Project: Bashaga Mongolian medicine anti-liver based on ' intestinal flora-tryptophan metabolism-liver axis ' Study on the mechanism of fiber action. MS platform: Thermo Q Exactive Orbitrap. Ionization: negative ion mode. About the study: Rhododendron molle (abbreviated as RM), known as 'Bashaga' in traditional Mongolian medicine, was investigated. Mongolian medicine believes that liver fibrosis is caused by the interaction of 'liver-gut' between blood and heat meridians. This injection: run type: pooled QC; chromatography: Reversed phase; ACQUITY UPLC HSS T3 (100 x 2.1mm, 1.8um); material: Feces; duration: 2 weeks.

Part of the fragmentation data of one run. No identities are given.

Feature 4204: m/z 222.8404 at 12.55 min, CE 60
99.924   100
61.987   18
92.343   16
132.916   9
148.731   8
50.517   8
106.811   8
96.148   8
105.226   7
77.528   7

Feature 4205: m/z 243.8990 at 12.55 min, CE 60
61.987   100

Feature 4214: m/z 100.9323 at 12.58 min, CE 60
99.924   100
100.932   9
100.959   9
100.925   8

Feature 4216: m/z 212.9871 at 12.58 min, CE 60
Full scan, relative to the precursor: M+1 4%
61.987   100
92.344   18

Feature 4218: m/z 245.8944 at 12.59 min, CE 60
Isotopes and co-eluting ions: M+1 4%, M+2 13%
61.987   100
91.920   3

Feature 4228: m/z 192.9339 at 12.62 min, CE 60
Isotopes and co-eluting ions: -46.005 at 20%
65.997   100
99.924   29
125.928   19
146.816   17
72.083   16

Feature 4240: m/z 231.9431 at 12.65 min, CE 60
61.987   100

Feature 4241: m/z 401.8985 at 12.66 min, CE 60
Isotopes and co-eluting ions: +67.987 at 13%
61.987   100

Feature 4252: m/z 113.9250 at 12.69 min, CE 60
97.930   100
113.925   25
92.343   3

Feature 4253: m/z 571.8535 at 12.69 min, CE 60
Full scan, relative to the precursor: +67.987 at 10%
210.213   100
102.570   97
92.291   94
550.975   91
251.655   89
126.384   86
185.861   80

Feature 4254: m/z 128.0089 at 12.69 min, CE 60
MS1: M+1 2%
99.924   100
86.139   23
57.978   19

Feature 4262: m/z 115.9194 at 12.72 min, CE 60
99.924   100
115.919   13
100.924   8

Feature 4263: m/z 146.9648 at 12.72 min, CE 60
61.987   100

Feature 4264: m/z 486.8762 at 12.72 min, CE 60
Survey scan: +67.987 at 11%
92.343   100
265.779   54
110.025   53
70.625   45

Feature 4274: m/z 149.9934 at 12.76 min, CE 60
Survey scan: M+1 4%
92.344   100
130.004   53
91.042   49
92.535   49
122.794   47
80.777   45

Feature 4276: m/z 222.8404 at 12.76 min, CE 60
99.924   100
92.346   15
92.340   14
202.545   4
80.276   4
62.974   4

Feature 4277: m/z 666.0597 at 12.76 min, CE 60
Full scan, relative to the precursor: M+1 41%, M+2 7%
552.952   100
116.910   99
361.070   96
361.233   95
79.993   84
61.987   80

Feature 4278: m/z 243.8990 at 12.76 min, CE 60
61.987   100
99.924   5

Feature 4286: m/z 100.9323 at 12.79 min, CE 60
99.924   100
100.960   16
100.932   10
100.925   9

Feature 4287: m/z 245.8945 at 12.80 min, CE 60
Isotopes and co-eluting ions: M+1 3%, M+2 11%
61.987   100
99.924   10
115.919   3

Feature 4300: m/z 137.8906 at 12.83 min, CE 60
99.924   100
93.033   35
100.924   23
137.890   20
101.923   19
102.141   5
58.948   5

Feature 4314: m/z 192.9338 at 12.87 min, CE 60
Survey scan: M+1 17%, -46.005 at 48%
65.997   100
99.924   93
109.932   26
60.918   20
125.927   19

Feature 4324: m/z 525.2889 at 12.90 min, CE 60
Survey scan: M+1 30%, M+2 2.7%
79.956   100
149.060   32
96.959   7
121.064   6
292.334   3
59.075   3
362.197   3
61.987   3

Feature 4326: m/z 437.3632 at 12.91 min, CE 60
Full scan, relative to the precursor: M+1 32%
73.028   100
421.513   19
164.025   18
249.008   17
76.049   14

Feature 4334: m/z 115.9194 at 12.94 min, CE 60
99.924   100
115.919   12
100.924   8

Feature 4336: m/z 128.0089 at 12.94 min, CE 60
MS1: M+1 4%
99.924   100
93.123   27
128.009   23

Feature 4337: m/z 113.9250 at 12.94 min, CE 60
97.930   100
113.925   22

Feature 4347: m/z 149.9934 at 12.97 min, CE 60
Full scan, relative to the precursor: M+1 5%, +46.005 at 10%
92.342   100
67.229   73
136.527   69
54.832   60
68.777   55
61.470   51
66.408   51
56.286   51

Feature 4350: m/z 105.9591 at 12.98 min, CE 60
105.959   100
65.013   13
56.224   3
91.438   3
63.803   3
62.901   3

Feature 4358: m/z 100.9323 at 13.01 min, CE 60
99.924   100
100.924   9
100.932   7
100.959   6
